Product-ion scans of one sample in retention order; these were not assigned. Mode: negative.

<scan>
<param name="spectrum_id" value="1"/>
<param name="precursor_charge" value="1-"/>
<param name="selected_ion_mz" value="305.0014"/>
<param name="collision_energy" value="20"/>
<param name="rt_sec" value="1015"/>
<Mz>107.9592 116.9958 146.0035 147.9075 152.9953 155.1432 155.9678 162.8589 171.0717 176.8483 178.9910 183.1404 186.9792 203.0379 204.2412 213.9808 214.0118 218.1103 228.7789 235.7890 237.7631 244.9863 245.0611 245.9153 251.2771 264.9888 265.8842 279.2805</Mz>
<intensity>8 67 98 5 95 32 5 8 5 5 27 5 49 10 7 29 5 7 5 5 5 100 5 11 9 48 7 8</intensity>
</scan>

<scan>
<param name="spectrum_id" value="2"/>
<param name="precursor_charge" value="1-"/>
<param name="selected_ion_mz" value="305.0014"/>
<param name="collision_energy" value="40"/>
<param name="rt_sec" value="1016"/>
<Mz>104.9938 106.0281 112.9982 114.9319 116.9143 129.0068 140.9980 154.9895 155.0309 157.8710 167.0385 175.1371 180.0529 189.1166 189.8728 202.7705 202.9983 212.2708 230.1746 248.9732 253.8464 255.1609 266.3095 266.8147 270.9193 274.9744 276.2789 292.3643</Mz>
<intensity>100 3 4 3 3 5 14 34 3 3 3 3 6 3 3 4 20 3 3 4 4 2 3 5 3 3 4 3</intensity>
</scan>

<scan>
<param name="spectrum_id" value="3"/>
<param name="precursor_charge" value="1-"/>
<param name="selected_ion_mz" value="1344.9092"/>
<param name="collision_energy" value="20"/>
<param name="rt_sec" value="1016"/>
<Mz>253.2144 313.2342 378.0005 466.9924 529.2591 583.0738 583.3875 649.0148 661.0333 691.0374 691.1042 784.7239 995.0219 1037.0601 1048.4819 1121.0765 1141.0303 1153.1395 1263.0291 1280.8210 1280.9136 1285.0232 1325.1475 1325.9734 1326.9952 1327.0443 1336.0743 1344.8972</Mz>
<intensity>18 8 15 8 7 21 15 12 8 9 11 13 8 10 8 8 8 11 16 11 78 9 15 8 7 13 9 100</intensity>
</scan>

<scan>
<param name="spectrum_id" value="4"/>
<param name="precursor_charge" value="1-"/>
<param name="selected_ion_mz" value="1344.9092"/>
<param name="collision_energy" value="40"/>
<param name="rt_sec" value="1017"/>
<Mz>146.9880 149.0049 175.0472 254.2175 287.0084 310.9908 312.0336 389.2060 428.0222 483.0351 538.9947 552.9642 556.0190 622.9810 643.4368 644.4345 668.0105 675.1302 699.4698 875.7617 904.0522 982.7825 987.0923 1035.0057 1106.0223 1280.9233 1287.0627 1344.9026</Mz>
<intensity>14 15 14 15 13 25 17 12 15 12 16 18 14 20 15 27 21 31 12 17 12 27 15 13 19 100 13 59</intensity>
</scan>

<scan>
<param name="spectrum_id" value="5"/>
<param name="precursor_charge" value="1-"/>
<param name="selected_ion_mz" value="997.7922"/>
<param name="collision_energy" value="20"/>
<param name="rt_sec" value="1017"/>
<Mz>130.9906 149.0005 219.0101 268.9777 292.0069 306.0010 373.0113 397.9707 427.9807 481.4390 523.2949 533.0142 552.0497 571.0412 713.9706 717.9849 753.0075 774.2114 776.4786 813.0131 816.5340 827.4783 872.0283 873.0524 938.0970 961.8674 978.0664 997.8015</Mz>
<intensity>44 28 21 43 23 21 32 26 26 20 36 30 31 19 30 26 26 37 31 23 26 20 21 34 30 20 30 100</intensity>
</scan>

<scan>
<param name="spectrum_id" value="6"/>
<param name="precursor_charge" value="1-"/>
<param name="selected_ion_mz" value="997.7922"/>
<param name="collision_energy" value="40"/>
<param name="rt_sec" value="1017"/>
<Mz>209.0054 228.2015 242.9868 255.2224 267.2343 281.2505 283.2637 327.3077 337.0090 372.9854 380.9919 404.3220 463.7903 480.9602 516.9800 540.0047 577.4412 582.9944 612.4308 655.0815 665.6129 680.9777 681.0104 789.1321 803.6720 852.9883 855.4352 953.9484</Mz>
<intensity>18 40 31 32 29 100 35 21 27 18 26 25 18 23 24 21 40 32 27 24 25 31 19 28 46 32 28 27</intensity>
</scan>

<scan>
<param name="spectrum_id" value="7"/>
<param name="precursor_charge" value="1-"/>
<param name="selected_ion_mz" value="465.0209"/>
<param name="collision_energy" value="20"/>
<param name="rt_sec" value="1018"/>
<Mz>113.0522 114.9996 134.9853 164.9979 199.0002 215.0465 250.9876 261.0114 269.0235 275.0329 280.9855 287.9761 292.0351 293.0006 300.9683 301.0265 305.0119 325.0050 331.0025 339.0232 341.0056 361.0095 380.9917 382.9925 384.9859 404.9943 418.1827 444.9876</Mz>
<intensity>23 37 21 66 26 34 26 34 57 22 100 45 36 46 77 27 24 23 33 33 99 37 41 34 31 29 35 23</intensity>
</scan>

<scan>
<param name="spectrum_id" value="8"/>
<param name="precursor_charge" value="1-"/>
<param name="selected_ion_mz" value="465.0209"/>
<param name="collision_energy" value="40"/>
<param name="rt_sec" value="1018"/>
<Mz>151.0792 176.9968 178.9918 183.9894 185.0000 195.1954 200.9943 201.8901 207.8316 235.8958 236.9918 245.2405 252.0127 252.9906 261.0132 264.9896 270.9811 280.9855 287.0120 288.9937 290.9802 291.8146 295.3256 297.9979 359.7480 411.0811 434.2663 462.8741</Mz>
<intensity>37 47 33 66 14 13 25 8 5 5 11 5 53 100 24 22 35 19 44 5 17 10 6 75 11 5 8 12</intensity>
</scan>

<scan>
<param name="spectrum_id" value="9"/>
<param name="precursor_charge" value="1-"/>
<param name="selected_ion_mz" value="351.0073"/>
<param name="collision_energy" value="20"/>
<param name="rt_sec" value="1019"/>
<Mz>102.8816 128.9953 129.8248 130.1221 135.1388 140.9928 154.9865 188.8299 195.9944 197.0097 206.9840 207.0284 216.9914 221.8850 226.9943 244.9847 246.9414 253.2212 259.0564 264.9888 269.0161 282.9843 289.3574 290.9841 291.1581 319.1550 319.3849 326.3880</Mz>
<intensity>27 74 4 6 4 83 5 6 51 4 100 5 39 11 41 43 15 29 59 4 16 46 4 35 5 5 4 4</intensity>
</scan>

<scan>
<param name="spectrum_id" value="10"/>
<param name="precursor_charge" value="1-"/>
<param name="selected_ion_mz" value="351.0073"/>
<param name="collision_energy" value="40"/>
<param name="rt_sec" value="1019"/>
<Mz>106.9939 115.1271 116.9952 126.8889 127.0862 128.9980 132.9892 137.0008 152.8444 167.1104 170.1624 178.9924 179.8990 179.9269 183.7808 197.0031 197.0379 207.0072 207.0610 242.9882 254.8304 290.9814 291.0454 296.0130 296.2704 310.0655 317.0831 346.7710</Mz>
<intensity>31 2 35 8 4 47 100 40 3 5 2 27 2 2 2 19 3 54 7 4 10 82 4 4 2 2 2 4</intensity>
</scan>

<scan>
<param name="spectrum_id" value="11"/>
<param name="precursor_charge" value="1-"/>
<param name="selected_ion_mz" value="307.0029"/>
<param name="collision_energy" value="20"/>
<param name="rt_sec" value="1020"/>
<Mz>108.9904 127.0327 135.0056 149.0043 162.0128 178.8846 199.1087 202.9598 208.1525 213.0262 214.0575 216.9770 221.0207 221.8435 225.1909 234.9090 235.9386 239.0085 245.9816 260.8851 263.9149 264.2370 266.9857 272.1969 285.9257 286.9972 287.0320 304.9140</Mz>
<intensity>14 53 71 31 4 6 4 37 3 3 4 15 33 3 5 4 3 8 3 5 3 3 100 3 4 43 3 4</intensity>
</scan>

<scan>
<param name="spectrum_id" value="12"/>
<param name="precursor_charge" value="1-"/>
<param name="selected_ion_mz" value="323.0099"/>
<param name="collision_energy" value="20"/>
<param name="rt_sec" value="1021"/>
<Mz>122.9695 139.9952 148.0131 152.9734 154.0071 159.0527 161.0452 163.0678 179.2018 181.1601 190.9934 194.9846 195.0389 198.9980 206.9908 221.1556 222.2216 234.9791 242.9923 263.9602 274.9919 282.7599 283.0006 292.8868 292.9065 303.1880 305.2114 313.0008</Mz>
<intensity>30 8 5 7 7 5 5 8 29 7 68 91 8 49 90 22 8 100 39 5 6 7 32 28 9 41 34 25</intensity>
</scan>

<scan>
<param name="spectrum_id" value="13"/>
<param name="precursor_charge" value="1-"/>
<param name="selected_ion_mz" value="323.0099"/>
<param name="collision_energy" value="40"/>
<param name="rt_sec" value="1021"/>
<Mz>107.0328 111.0625 137.8888 138.0072 166.9946 167.0080 171.1221 172.0634 179.1490 188.8824 192.9754 214.2203 214.9882 217.9614 219.9884 230.9031 236.9115 238.2777 258.9793 269.9416 287.1459 297.8883 300.0826 314.0021 314.2239</Mz>
<intensity>7 3 7 4 80 100 5 3 3 5 4 5 29 3 3 6 3 7 3 4 69 4 4 3 5</intensity>
</scan>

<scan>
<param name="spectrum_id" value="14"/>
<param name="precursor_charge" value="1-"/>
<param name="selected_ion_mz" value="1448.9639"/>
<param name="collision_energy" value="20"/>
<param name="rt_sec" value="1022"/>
<Mz>285.0151 304.9935 327.0040 328.1724 440.2442 580.3608 655.0107 659.4287 753.4857 794.1876 799.3889 825.0425 870.2944 885.0562 911.9221 1167.0768 1271.0714 1271.1609 1284.9930 1295.1068 1299.2527 1335.8521 1338.7546 1368.0284 1411.0272 1429.1826 1431.0643 1448.9639</Mz>
<intensity>6 10 9 4 10 7 5 2 4 8 3 3 3 8 3 3 3 4 3 2 4 6 9 8 3 5 2 100</intensity>
</scan>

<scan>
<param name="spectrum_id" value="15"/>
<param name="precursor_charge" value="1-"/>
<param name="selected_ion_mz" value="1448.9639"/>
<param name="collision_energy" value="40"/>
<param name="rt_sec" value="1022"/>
<Mz>273.1332 281.2442 326.0067 389.2011 415.2085 517.0912 558.0844 671.4001 671.4660 696.4673 719.4638 720.4707 721.9860 727.0130 753.5070 754.5107 773.0676 830.9371 855.4559 912.9843 988.1061 990.1345 1271.1945 1277.7783 1319.0254 1329.0662 1334.8564 1448.9648</Mz>
<intensity>5 11 14 11 9 8 7 9 39 6 14 16 6 9 5 6 6 5 6 6 6 6 5 6 14 5 7 100</intensity>
</scan>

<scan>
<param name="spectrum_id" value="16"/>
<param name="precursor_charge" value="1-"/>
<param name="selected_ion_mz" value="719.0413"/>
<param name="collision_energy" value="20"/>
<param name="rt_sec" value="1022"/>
<Mz>112.9841 219.0025 253.2215 285.1762 342.9841 343.0002 357.0170 368.9897 390.9963 410.9832 433.0344 436.0082 446.9928 455.0068 463.9855 464.9942 475.0217 491.0144 494.9543 519.0242 520.9870 535.0305 536.9947 579.0056 594.9901 619.0166 635.0300 681.0027</Mz>
<intensity>93 47 64 85 80 61 77 62 88 52 85 55 100 68 58 46 62 52 46 56 48 56 52 46 48 96 68 72</intensity>
</scan>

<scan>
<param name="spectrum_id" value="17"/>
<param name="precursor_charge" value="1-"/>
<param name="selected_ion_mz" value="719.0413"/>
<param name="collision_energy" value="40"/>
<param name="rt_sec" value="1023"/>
<Mz>109.0643 145.0259 204.9838 210.9967 238.9933 247.0036 250.9941 283.2695 340.9904 348.0152 361.0033 375.0164 388.9822 418.9727 419.0090 421.0265 424.9781 426.9802 433.0298 447.0047 448.9194 456.0015 467.9913 469.1801 494.9678 514.9749 659.0358 668.0292</Mz>
<intensity>76 53 49 73 83 68 53 61 79 58 91 49 54 82 100 52 57 95 65 68 74 64 50 54 65 98 67 54</intensity>
</scan>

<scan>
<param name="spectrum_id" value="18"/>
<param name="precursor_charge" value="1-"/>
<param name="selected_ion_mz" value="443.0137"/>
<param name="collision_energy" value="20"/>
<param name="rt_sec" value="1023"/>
<Mz>101.9685 101.9992 143.0688 179.1036 211.2437 231.0068 238.2083 250.9964 272.9752 275.0124 279.6989 283.1810 291.9799 296.9939 299.0345 311.0171 315.0067 316.3228 323.2425 323.8303 325.7594 339.0454 342.9992 350.9793 353.0019 362.9677 380.0537 383.0048</Mz>
<intensity>100 8 56 55 7 12 8 51 31 39 7 8 63 16 32 62 23 12 13 9 7 13 23 30 24 30 39 93</intensity>
</scan>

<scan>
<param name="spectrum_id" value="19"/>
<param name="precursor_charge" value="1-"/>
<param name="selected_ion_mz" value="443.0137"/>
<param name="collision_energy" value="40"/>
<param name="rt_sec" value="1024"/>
<Mz>134.9249 146.9886 167.0123 167.1059 175.9896 176.9943 178.0016 184.0260 191.1448 203.0121 205.0249 206.0176 209.9810 210.9969 230.9855 239.0080 239.8889 253.2095 257.0022 274.9920 277.1068 298.9895 312.6851 328.9457 356.6554 373.9923 390.2471 399.0436</Mz>
<intensity>11 49 75 6 71 69 89 6 77 31 69 10 6 54 43 43 15 7 79 40 100 76 8 34 6 44 10 66</intensity>
</scan>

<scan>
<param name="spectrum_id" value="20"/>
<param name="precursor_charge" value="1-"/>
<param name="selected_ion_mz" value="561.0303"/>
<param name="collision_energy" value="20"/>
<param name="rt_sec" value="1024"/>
<Mz>185.0010 198.9961 256.9859 272.9966 291.0036 293.0311 302.1287 304.9937 324.9913 332.0145 336.9864 342.9883 344.0027 351.0020 354.9997 356.9942 371.9772 374.9946 377.0023 378.0839 396.9908 422.9900 441.0058 454.9686 493.4985 500.9883 515.3263 541.0222</Mz>
<intensity>36 35 34 52 52 59 44 42 38 90 73 39 39 59 100 93 36 68 57 65 34 46 54 39 42 36 43 35</intensity>
</scan>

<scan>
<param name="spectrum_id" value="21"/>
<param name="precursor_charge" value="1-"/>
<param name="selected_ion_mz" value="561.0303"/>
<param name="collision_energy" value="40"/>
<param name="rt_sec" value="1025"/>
<Mz>128.9977 146.9864 153.0119 194.9849 215.0145 232.0305 247.0024 264.9903 276.9924 280.9875 298.9966 303.0242 305.0238 307.9897 314.9960 316.9863 318.9941 324.9894 336.9875 338.0304 340.9826 346.9934 376.9937 377.9911 380.9984 383.9662 401.3406 403.9591</Mz>
<intensity>31 82 49 73 39 32 75 100 31 41 52 82 32 40 36 85 29 35 36 38 58 42 65 47 45 29 40 39</intensity>
</scan>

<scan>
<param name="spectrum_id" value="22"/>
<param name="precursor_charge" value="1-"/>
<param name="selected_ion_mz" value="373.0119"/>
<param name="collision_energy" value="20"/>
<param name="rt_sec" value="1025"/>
<Mz>156.1546 160.9840 172.8625 179.1117 190.2035 191.0676 209.0016 216.2657 222.9807 228.9875 239.7807 242.9882 243.0486 246.9993 247.0297 247.0799 248.9911 260.9939 266.9861 272.9903 276.0651 283.2314 293.0050 312.9920 313.8604 323.9179 327.2861 330.8817</Mz>
<intensity>5 25 6 6 5 6 46 5 40 67 35 100 5 56 9 5 43 37 37 57 6 24 80 77 16 7 56 8</intensity>
</scan>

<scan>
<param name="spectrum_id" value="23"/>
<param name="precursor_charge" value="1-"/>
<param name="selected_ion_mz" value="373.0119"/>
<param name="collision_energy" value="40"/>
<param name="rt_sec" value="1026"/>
<Mz>103.0005 108.8533 118.1295 144.9801 152.1231 158.0414 160.9994 166.0694 172.9855 175.1602 180.9875 181.0205 185.8747 203.9880 215.0102 215.0404 235.7944 252.8171 252.9833 253.0076 253.0334 260.8401 260.9581 263.0290 270.8661 305.8377 346.3309 352.9260</Mz>
<intensity>88 5 9 94 6 7 46 6 26 6 44 24 4 12 100 9 8 5 76 43 8 6 7 4 5 15 4 5</intensity>
</scan>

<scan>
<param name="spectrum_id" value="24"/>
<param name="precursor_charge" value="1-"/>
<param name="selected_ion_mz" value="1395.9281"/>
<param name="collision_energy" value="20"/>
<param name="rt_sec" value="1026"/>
<Mz>169.9997 194.9854 254.9751 279.2375 281.2490 283.0000 342.1264 351.3401 402.2640 432.0107 445.0333 563.0608 650.9815 669.4552 811.0211 847.6644 879.0469 915.0305 1091.0137 1096.1316 1296.1398 1298.0508 1331.9093 1331.9508 1349.4069 1350.9342 1378.1154 1395.9282</Mz>
<intensity>7 6 8 6 16 12 9 16 7 10 4 10 8 15 3 4 11 3 13 8 4 4 6 12 6 6 4 100</intensity>
</scan>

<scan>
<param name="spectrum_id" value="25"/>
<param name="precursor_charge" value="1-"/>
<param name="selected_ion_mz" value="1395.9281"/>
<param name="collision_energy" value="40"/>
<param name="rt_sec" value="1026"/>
<Mz>118.9904 185.0271 267.2342 342.9956 391.2278 433.2399 440.9591 534.9894 548.0330 591.0220 598.0723 643.4390 645.4235 667.4313 669.4459 671.4567 695.4709 700.0721 728.9827 793.0439 895.9863 939.4788 948.1345 993.1092 1194.1217 1283.0659 1331.5085 1395.9329</Mz>
<intensity>8 21 20 12 8 11 13 7 10 12 15 14 8 17 10 31 10 8 8 9 7 11 10 8 10 8 7 100</intensity>
</scan>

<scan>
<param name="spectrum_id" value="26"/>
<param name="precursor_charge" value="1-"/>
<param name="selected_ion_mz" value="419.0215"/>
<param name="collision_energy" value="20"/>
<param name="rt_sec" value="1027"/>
<Mz>131.9128 150.0521 178.9861 204.9665 216.0159 216.9928 225.9324 242.9868 248.9964 250.9935 258.9793 262.9936 292.9971 294.9796 295.0111 298.1942 299.2400 313.0270 314.9638 314.9825 315.0121 316.0018 318.9811 338.9892 359.8218 378.9818 399.0792 411.2281</Mz>
<intensity>8 33 100 17 25 37 11 30 39 54 17 34 21 22 15 11 11 48 19 29 58 31 17 50 11 8 48 64</intensity>
</scan>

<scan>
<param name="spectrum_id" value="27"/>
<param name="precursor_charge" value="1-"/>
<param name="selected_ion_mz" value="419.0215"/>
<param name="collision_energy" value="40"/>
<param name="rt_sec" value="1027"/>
<Mz>125.0942 136.8985 150.0676 152.9992 153.9726 166.0034 171.0070 173.0022 182.9870 192.9866 194.9843 200.9923 202.9903 205.9114 206.2458 206.9894 214.9940 216.9899 228.9898 244.9837 247.0001 250.9908 251.2496 264.8081 290.9885 300.2781 345.7230 385.1471</Mz>
<intensity>13 5 5 9 7 59 7 41 82 18 31 24 100 6 7 28 31 57 32 31 35 21 6 7 69 16 10 8</intensity>
</scan>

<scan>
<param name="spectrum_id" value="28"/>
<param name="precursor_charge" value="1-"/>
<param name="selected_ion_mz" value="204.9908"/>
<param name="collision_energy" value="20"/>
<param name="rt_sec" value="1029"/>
<Mz>107.9195 111.0993 122.0498 128.0935 137.0247 138.0801 139.0548 144.0802 147.8340 151.9945 153.8216 160.0188 161.1775 163.0367 183.9835 185.1644 186.9570 188.9111 189.9926 200.1649 203.1420</Mz>
<intensity>22 28 31 17 15 16 50 31 15 22 100 15 18 37 15 19 43 34 19 25 18</intensity>
</scan>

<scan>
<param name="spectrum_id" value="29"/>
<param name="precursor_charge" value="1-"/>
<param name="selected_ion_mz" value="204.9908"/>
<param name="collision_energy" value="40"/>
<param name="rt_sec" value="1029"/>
<Mz>111.9511 112.1314 112.9908 115.9295 118.9774 126.9256 130.9688 131.0238 137.8710 141.0998 144.0523 145.9944 149.0217 152.0545 153.1884 156.9202 160.1199 166.0246 168.8452 169.2143 171.9175 190.8658 192.0299 192.8885 193.8989 200.1157 200.8738</Mz>
<intensity>28 21 31 39 21 18 72 17 17 17 81 31 34 34 17 38 31 28 35 17 48 100 24 21 41 36 38</intensity>
</scan>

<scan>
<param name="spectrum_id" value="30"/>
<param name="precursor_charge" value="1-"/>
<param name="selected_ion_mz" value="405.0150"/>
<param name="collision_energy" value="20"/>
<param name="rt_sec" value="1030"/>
<Mz>159.0642 163.8537 188.9966 190.8034 193.0104 206.0089 214.9801 230.9825 231.0083 233.0005 240.9881 254.9899 260.9931 272.9732 273.0063 279.9899 280.9981 281.9746 284.9936 285.0269 293.0009 300.9988 316.9848 335.9846 344.9890 345.2126 385.0055 405.0186</Mz>
<intensity>22 10 41 11 24 22 13 9 9 29 74 53 37 49 7 14 100 39 17 7 35 31 10 29 26 10 41 32</intensity>
</scan>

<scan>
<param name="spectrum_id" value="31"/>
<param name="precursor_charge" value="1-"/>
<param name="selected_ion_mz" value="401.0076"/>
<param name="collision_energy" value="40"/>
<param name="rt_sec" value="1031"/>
<Mz>104.9929 111.0459 130.9898 154.1236 157.0874 157.1206 163.9124 175.0129 176.9942 195.8111 201.8013 214.0317 214.0881 220.9848 221.0003 228.9863 229.0618 234.0306 236.7398 252.9890 264.7120 271.2112 280.9998 282.2574 294.0722 300.8299 332.0084 388.4018</Mz>
<intensity>9 59 13 3 65 4 3 3 27 3 5 50 4 16 6 100 5 4 4 37 3 4 31 5 3 11 3 4</intensity>
</scan>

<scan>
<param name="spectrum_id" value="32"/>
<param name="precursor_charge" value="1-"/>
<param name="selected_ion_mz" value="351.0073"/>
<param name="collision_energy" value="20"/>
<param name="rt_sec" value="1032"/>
<Mz>111.0223 111.0427 142.9899 178.9869 193.0913 194.9072 199.8207 199.9534 202.0878 203.9814 212.1644 216.9925 223.0074 228.7737 246.9905 247.9375 268.8631 286.7123 290.9888 293.1309 311.0092 311.7697 313.1412 315.0618 327.4063 333.2132 334.0197 349.0212</Mz>
<intensity>8 59 70 78 4 4 6 3 3 5 4 46 68 13 56 8 5 11 100 4 35 13 4 5 4 18 10 10</intensity>
</scan>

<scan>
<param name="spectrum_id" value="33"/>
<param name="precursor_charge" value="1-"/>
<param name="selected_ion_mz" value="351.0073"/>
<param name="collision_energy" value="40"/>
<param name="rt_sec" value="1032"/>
<Mz>116.9237 118.0763 123.9079 128.9910 134.9949 140.9961 141.0180 141.0361 145.1007 146.9914 170.8752 173.9017 177.0178 177.0472 178.9913 206.9805 212.7522 214.9903 215.0215 215.9795 216.9866 229.7370 254.9834 263.1361 268.0769 276.8169 319.3662 329.9654</Mz>
<intensity>3 8 3 73 60 75 13 5 3 4 4 3 50 7 100 16 4 73 10 3 51 36 10 4 3 8 3 3</intensity>
</scan>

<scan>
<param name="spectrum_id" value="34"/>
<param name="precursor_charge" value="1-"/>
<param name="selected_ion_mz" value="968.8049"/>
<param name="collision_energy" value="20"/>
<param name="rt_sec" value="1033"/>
<Mz>112.9846 180.9916 226.9920 281.2476 309.2801 310.2867 351.7743 405.2779 431.0097 456.9878 471.0373 569.0312 599.0511 621.0198 685.0039 704.9711 721.0165 724.9952 764.9990 814.5482 822.5000 829.0765 840.6970 908.7062 909.0519 928.0228 951.9783 968.8074</Mz>
<intensity>19 6 11 8 5 10 10 8 6 5 6 6 5 6 6 7 6 7 7 10 11 7 6 5 7 5 5 100</intensity>
</scan>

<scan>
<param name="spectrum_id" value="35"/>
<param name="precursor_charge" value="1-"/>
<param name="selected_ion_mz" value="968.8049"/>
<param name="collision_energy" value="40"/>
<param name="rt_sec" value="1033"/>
<Mz>167.0164 223.0009 281.2486 309.2806 310.2797 337.2947 338.0105 368.9928 389.2640 409.0316 479.0148 488.9818 515.0235 526.0375 526.3093 527.9796 544.9996 572.7699 580.9652 610.9801 628.9994 676.5297 679.1176 681.9829 686.5640 845.0145 885.0113 968.8070</Mz>
<intensity>11 19 79 100 10 10 15 13 12 10 10 13 16 10 11 13 10 10 10 15 12 11 11 15 21 15 13 44</intensity>
</scan>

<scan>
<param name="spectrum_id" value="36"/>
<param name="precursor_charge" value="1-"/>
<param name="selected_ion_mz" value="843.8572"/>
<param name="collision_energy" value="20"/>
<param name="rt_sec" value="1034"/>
<Mz>200.9972 221.1512 239.0038 242.9964 253.0289 284.2592 309.2812 337.3035 339.3165 362.0101 380.9567 401.0170 474.0360 475.3177 506.0328 540.0616 580.9630 738.0269 756.0468 756.5703 757.0875 757.5779 780.0062 780.9538 783.6054 783.6486 784.6252 843.8514</Mz>
<intensity>7 8 11 5 11 10 14 8 14 6 8 5 10 6 8 9 4 7 6 7 7 18 6 4 8 7 6 100</intensity>
</scan>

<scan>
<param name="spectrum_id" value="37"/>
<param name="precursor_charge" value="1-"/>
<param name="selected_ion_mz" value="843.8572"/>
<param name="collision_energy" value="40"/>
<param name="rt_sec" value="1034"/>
<Mz>103.0561 152.9960 250.9849 253.2166 268.0541 280.9986 337.3112 338.3156 339.3251 343.9618 367.3600 384.0199 389.2001 407.2167 415.9674 419.2620 421.9994 433.9914 437.0402 439.3839 442.9951 503.3437 523.0459 574.9870 578.7482 632.0783 780.9575 843.8516</Mz>
<intensity>4 16 4 10 5 6 6 5 12 5 9 6 5 6 4 12 5 7 11 4 7 10 4 6 4 8 11 100</intensity>
</scan>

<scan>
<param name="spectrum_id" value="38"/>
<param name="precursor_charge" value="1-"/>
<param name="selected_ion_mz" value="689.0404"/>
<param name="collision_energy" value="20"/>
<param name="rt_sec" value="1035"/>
<Mz>112.9990 196.8816 303.0368 348.0252 364.9970 376.0422 384.9885 394.9762 432.9805 452.9190 465.0149 467.0014 480.9843 499.0110 502.9987 503.0464 522.9722 524.9933 526.9887 545.0303 566.0377 585.0227 586.9927 588.9787 590.9927 621.0262 622.6475 689.0333</Mz>
<intensity>73 50 69 40 44 49 56 66 42 84 100 40 72 48 43 41 79 46 56 51 52 42 43 55 51 44 80 62</intensity>
</scan>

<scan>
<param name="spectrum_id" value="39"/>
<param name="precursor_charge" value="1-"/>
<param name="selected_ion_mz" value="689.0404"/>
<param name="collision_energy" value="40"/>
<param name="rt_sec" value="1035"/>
<Mz>111.0775 116.9922 152.0388 156.9875 177.1277 194.9811 198.9939 222.9811 252.9910 259.1236 267.0020 276.9849 282.9952 310.2716 335.9413 343.0002 347.0180 364.0076 364.9814 378.0107 383.0000 424.9779 436.9886 444.9904 463.0029 522.9995 547.5124 660.8355</Mz>
<intensity>42 90 41 41 49 58 92 58 40 69 57 48 47 49 52 41 45 38 39 69 68 65 40 100 41 64 65 58</intensity>
</scan>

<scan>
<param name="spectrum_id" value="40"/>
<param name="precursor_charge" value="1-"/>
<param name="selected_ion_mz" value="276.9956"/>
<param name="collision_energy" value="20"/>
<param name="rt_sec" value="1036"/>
<Mz>104.0151 112.9908 115.1515 121.0530 121.9897 122.0154 124.8814 148.9368 160.1595 161.0016 161.0407 161.0540 172.0133 181.0107 181.0807 187.0473 187.1199 206.9904 209.0212 220.0657 229.9636 231.8497 232.8672 239.8639 256.9821 257.9843 265.1251 265.7028</Mz>
<intensity>12 7 10 6 58 6 10 6 7 84 12 7 6 26 25 5 9 6 100 7 32 6 11 6 97 6 6 5</intensity>
</scan>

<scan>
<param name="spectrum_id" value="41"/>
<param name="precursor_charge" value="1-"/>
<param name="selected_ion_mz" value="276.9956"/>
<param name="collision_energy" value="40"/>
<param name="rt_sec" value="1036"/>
<Mz>104.0044 111.0253 121.1641 122.1458 126.0770 131.9408 131.9927 143.1266 154.9232 156.0894 161.0437 162.0874 165.1834 172.9036 175.0736 175.9110 190.8747 190.9089 205.2235 207.0389 207.8767 213.8388 241.1938 244.1908 245.0010 253.7411 255.1779 257.8432</Mz>
<intensity>8 100 9 53 16 10 14 13 17 15 34 7 13 10 61 11 10 9 14 20 13 7 11 9 10 11 8 10</intensity>
</scan>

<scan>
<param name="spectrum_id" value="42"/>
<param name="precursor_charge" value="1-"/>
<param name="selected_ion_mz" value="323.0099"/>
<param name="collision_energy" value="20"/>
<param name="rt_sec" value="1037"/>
<Mz>112.1277 121.0738 154.8797 155.9814 169.8542 177.0888 178.9908 190.1036 198.8488 198.9925 203.0528 204.8253 207.1455 214.1440 218.9805 228.9414 232.7558 233.1963 235.0000 272.7880 282.9772 285.1620 287.1515 288.1316 300.2934 303.1805 304.7258 306.7137</Mz>
<intensity>6 13 12 32 15 5 26 5 7 65 5 10 6 5 68 5 15 6 55 10 49 6 100 5 8 40 8 14</intensity>
</scan>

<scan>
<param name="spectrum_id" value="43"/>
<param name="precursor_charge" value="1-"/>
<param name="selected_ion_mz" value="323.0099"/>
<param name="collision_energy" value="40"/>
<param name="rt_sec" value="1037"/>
<Mz>116.9952 117.9615 125.0719 138.9959 141.0503 142.9395 144.9207 151.1342 170.9479 178.9915 179.0327 180.9678 183.8326 204.0647 208.2027 209.1416 226.0683 235.0316 261.7056 278.7416 280.8164 287.1580 291.9769 298.0744 305.7985 316.2486 321.2142 321.2799</Mz>
<intensity>15 2 2 18 3 2 3 3 2 100 2 2 3 7 2 20 3 2 3 9 2 3 2 5 2 3 3 2</intensity>
</scan>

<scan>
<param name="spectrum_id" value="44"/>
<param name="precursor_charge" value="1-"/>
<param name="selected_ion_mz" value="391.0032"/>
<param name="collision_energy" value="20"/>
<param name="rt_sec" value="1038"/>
<Mz>133.1001 133.1416 133.1536 140.9347 143.1765 144.1432 160.0832 164.9556 181.1702 197.1952 199.0107 199.2561 212.7577 216.9933 242.9810 254.9830 255.0193 266.9865 267.9326 269.0569 286.9862 287.2912 290.9821 291.0049 294.0520 344.0196 350.9874 384.0221</Mz>
<intensity>55 3 2 3 6 3 3 6 3 3 7 3 2 34 12 52 4 100 6 3 31 3 7 7 4 36 23 2</intensity>
</scan>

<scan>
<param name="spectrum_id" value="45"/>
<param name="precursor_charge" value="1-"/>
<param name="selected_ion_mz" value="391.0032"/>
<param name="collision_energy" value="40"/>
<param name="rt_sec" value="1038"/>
<Mz>104.0086 110.9862 123.1546 125.0603 133.0115 133.0499 137.0560 162.9923 171.1207 175.8095 197.7766 204.0010 205.1490 213.1026 216.9895 223.0018 225.0297 241.9889 262.2965 279.9907 284.1001 302.9834 310.7699 329.1575 338.8278 360.8111 379.7554 386.1849</Mz>
<intensity>5 83 4 84 87 5 44 17 6 7 6 71 12 47 25 16 100 47 6 29 4 78 9 4 5 5 5 4</intensity>
</scan>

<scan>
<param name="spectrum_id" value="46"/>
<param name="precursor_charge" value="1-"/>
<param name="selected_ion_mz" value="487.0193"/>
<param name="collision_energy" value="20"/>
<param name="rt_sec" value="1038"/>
<Mz>125.0606 153.0159 228.0083 247.9933 252.9776 255.0236 256.9807 259.0190 283.0015 290.0033 297.0204 302.9857 317.0183 322.9915 325.0784 326.9904 342.9929 347.1347 358.9709 360.9926 363.0057 363.0383 383.0585 401.0770 407.0054 427.2711 447.0027 466.9773</Mz>
<intensity>34 70 54 28 22 51 39 32 46 37 24 100 63 78 27 71 28 24 32 27 45 54 49 24 44 55 32 48</intensity>
</scan>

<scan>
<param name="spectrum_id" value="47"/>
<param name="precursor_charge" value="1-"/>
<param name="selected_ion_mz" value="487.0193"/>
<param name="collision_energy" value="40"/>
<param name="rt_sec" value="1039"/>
<Mz>142.9686 147.0085 154.9925 162.8867 167.0094 170.0491 182.0973 204.9910 206.9521 206.9803 209.0056 211.0013 219.0101 234.9996 238.9925 242.0117 242.7587 259.0309 282.9879 284.9858 285.2150 290.9624 296.9823 302.9911 303.0470 304.0052 305.9533 326.9864</Mz>
<intensity>6 53 67 92 28 8 7 14 43 57 38 7 29 12 59 41 7 30 8 12 22 12 48 100 9 26 34 32</intensity>
</scan>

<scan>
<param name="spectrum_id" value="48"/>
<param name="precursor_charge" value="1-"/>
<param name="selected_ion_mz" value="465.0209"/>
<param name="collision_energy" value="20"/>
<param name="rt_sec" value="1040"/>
<Mz>182.9841 212.9960 232.9846 234.9996 244.9808 252.9873 261.0092 270.9993 272.9927 278.0965 281.0086 298.9893 300.9940 343.0388 344.9672 356.9969 361.0462 369.3458 375.3632 376.9902 381.0229 381.0646 397.3290 405.0789 419.1587 427.0011 445.7890 447.0745</Mz>
<intensity>30 30 55 33 29 58 38 67 35 10 67 37 30 41 20 68 26 20 34 28 100 39 38 17 79 20 13 15</intensity>
</scan>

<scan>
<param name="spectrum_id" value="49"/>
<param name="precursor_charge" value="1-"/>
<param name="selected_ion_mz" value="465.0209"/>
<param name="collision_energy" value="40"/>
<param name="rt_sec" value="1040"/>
<Mz>149.0003 164.9959 172.2094 178.9968 191.0126 202.0154 210.8599 223.0307 237.9675 241.9995 244.9858 248.8142 252.9881 272.9947 278.9965 280.9827 281.0218 281.2477 300.9884 326.0794 340.9804 344.9923 359.3789 379.0854 399.9356 424.9866 425.0707 447.4055</Mz>
<intensity>93 42 7 93 70 47 7 18 40 48 48 11 42 42 84 50 31 26 100 16 70 43 7 11 11 29 9 7</intensity>
</scan>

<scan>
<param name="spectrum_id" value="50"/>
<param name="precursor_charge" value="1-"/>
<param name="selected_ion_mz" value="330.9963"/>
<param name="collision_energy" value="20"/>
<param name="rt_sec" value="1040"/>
<Mz>108.0425 124.9475 124.9949 139.1368 140.9947 146.9472 158.9916 159.0483 159.9481 175.0135 178.9912 179.0163 186.9860 222.1025 224.7425 224.8728 224.9249 226.9870 230.9836 249.1873 259.7632 262.9994 267.0703 283.0401 286.1726 290.9951 310.9739 311.0642</Mz>
<intensity>3 3 8 3 17 3 57 3 4 24 24 17 34 4 4 3 6 18 49 3 3 26 5 10 4 25 100 3</intensity>
</scan>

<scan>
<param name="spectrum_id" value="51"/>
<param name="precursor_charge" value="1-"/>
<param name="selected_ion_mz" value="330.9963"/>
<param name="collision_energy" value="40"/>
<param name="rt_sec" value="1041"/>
<Mz>104.9934 105.1029 108.9904 117.0776 118.9936 124.8465 129.8604 132.9050 147.0390 155.0141 160.0276 164.9942 179.0838 181.0854 202.1224 227.2879 252.8887 257.2717 258.8003 259.1863 278.0675 281.2365 283.8015 296.9290 300.3687 300.7816 308.9583 311.7820</Mz>
<intensity>72 4 62 4 65 7 5 5 60 5 5 100 9 4 5 7 14 5 4 5 6 5 5 6 4 5 4 5</intensity>
</scan>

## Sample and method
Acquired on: Agilent 6560 Ion Mobility
Sample: run type: pooled QC; method: negative mode, DDA, reversed phase lipidomics; material: Kidney; chromatography: Reversed phase; Thermo Hypersil GOLD aQ (100 x 2.1mm,1.9um)
Dataset: Hypertonic stress promotes intracellular lipid accumulation via glutamine anaplerosis
